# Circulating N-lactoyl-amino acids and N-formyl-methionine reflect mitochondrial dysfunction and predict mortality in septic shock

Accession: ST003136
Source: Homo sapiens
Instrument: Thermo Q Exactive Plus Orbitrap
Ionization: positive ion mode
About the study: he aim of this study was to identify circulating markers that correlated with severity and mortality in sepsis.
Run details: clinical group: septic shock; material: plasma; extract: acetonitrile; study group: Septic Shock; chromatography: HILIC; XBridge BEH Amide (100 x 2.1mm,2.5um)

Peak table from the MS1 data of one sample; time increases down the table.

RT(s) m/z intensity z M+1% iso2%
253 287.124 7.9e5 - - -
253 407.189 7.5e5 - - -
253 261.095 5.4e5 - - -
253 126.022 4.1e5 - - -
253 385.207 3.9e5 - - -
253 169.028 3.9e5 - - -
253 187.058 3.8e5 - - -
253 132.095 3.0e5 - - -
253 621.267 2.2e5 1 40 -
253 267.115 1.1e5 - - -
253 132.094 1.0e5 - - -
253 213.074 9.8e4 - - -
254 161.092 1.3e6 - - -
254 363.163 6.2e5 - - -
254 210.074 5.9e5 - - -
254 216.084 5.7e5 - - -
254 230.100 4.6e5 - - -
254 191.010 3.1e5 - - -
254 72.081 2.4e5 - - -
254 176.066 1.6e5 - - -
254 249.116 8.6e4 - - -
256 188.092 1.4e6 - - -
256 257.074 1.2e6 - - -
256 341.181 6.0e5 - - -
256 170.081 5.2e5 - - -
256 667.275 4.5e5 - - -
256 208.118 4.3e5 - - -
256 273.048 3.6e5 - - -
256 237.087 2.9e5 - - -
256 359.124 1.5e5 - - -
256 311.147 1.3e5 - - -
256 173.129 9.9e4 - - -
256 159.076 9.6e4 - - -
256 350.145 7.9e4 - - -
257 319.136 1.4e6 1 12 -
257 184.064 1.3e6 - - -
257 115.087 1.3e6 1 6 -
257 286.115 1.1e6 - - -
257 674.375 6.2e5 1 43 -
257 154.084 5.8e5 - - -
257 594.234 5.2e5 1 30 -
257 206.046 3.8e5 - - -
257 212.089 2.9e5 - - -
257 146.118 2.7e5 - - -
257 227.089 2.5e5 - - -
257 403.190 1.8e5 - - -
257 309.142 1.5e5 - - -
257 419.166 1.4e5 - - -
257 371.032 1.2e5 - - -
257 477.263 1.2e5 - - -
257 229.155 1.1e5 - - -
257 224.064 1.0e5 - - -
257 430.162 1.0e5 - - -
257 441.148 9.7e4 - - -
257 103.050 9.3e4 - - -
257 355.207 8.5e4 - - -
258 565.262 1.6e6 1 29 -
258 190.107 1.3e6 - - -
258 155.045 1.0e6 1 11 -
258 212.103 1.0e6 - - -
258 283.033 9.9e5 1 12 9
258 331.227 7.8e5 1 19 -
258 153.041 6.4e5 - - -
258 246.092 5.5e5 1 13 -
258 313.216 5.5e5 - - -
258 640.369 5.2e5 1 41 -
258 574.137 5.0e5 1 23 -
258 809.332 4.6e5 1 35 -
258 132.066 3.4e5 - - -
258 190.155 3.2e5 - - -
258 90.055 2.9e5 - - -
258 98.060 2.6e5 - - -
258 514.173 2.6e5 - - -
258 367.248 2.4e5 - - -
258 349.237 2.4e5 - - -
258 301.118 2.0e5 - - -
258 581.236 2.0e5 - - -
258 301.216 1.5e5 - - -
258 257.186 1.3e5 - - -
258 185.056 1.2e5 - - -
258 73.028 1.1e5 - - -
258 202.083 1.1e5 - - -
258 95.086 9.1e4 - - -
258 306.137 8.6e4 - - -
259 576.107 1.0e6 1 25 -
259 447.212 6.7e5 1 26 -
259 179.045 6.6e5 - - -
259 505.185 4.5e5 - - -
259 174.113 4.3e5 - - -
259 144.102 3.5e5 - - -
259 582.126 3.2e5 - - -
259 203.103 2.6e5 - - -
259 225.085 2.4e5 - - -
259 598.088 2.3e5 - - -
259 177.069 1.5e5 - - -
259 477.187 1.4e5 - - -
259 192.102 1.4e5 - - -
259 191.045 1.4e5 - - -
259 71.060 1.3e5 - - -
259 279.157 9.8e4 - - -
